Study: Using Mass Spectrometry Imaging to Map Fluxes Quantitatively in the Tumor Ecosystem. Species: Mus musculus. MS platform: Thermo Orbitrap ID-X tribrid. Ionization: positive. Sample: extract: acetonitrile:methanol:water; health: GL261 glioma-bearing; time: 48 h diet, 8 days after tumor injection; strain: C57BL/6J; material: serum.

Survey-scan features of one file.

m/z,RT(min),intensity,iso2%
126.066,4.43,1.9e4,-
616.177,4.43,1.8e4,-
86.099,4.43,1.8e4,-
235.050,4.43,1.7e4,-
783.248,4.43,1.5e4,-
195.088,4.43,1.5e4,-
100.051,4.43,1.5e4,-
151.112,4.43,1.3e4,-
257.149,4.43,1.1e4,-
336.202,4.43,1.1e4,-
135.117,4.43,1.0e4,-
669.180,4.43,9.7e3,-
132.105,4.46,1.3e5,-
132.106,4.46,7.1e4,-
121.040,4.46,4.1e4,-
122.100,4.46,4.0e4,-
369.009,4.46,3.5e4,-
145.985,4.46,2.2e4,-
246.133,4.46,1.4e4,-
214.099,4.46,1.4e4,-
230.158,4.46,1.2e4,-
67.054,4.46,1.1e4,-
253.180,4.46,1.1e4,-
237.185,4.46,1.0e4,-
111.055,4.50,1.2e5,-
296.170,4.50,3.4e4,-
99.044,4.50,2.8e4,-
130.061,4.50,2.8e4,-
125.096,4.50,2.0e4,-
123.964,4.50,1.4e4,-
210.107,4.50,1.3e4,-
182.102,4.53,7.2e4,-
177.069,4.57,3.4e4,-
151.096,4.57,2.6e4,-
281.153,4.57,2.4e4,-
162.112,4.57,2.4e4,-
387.180,4.57,1.7e4,-
139.112,4.57,1.6e4,-
256.263,4.57,1.3e4,-
189.087,4.57,1.2e4,-
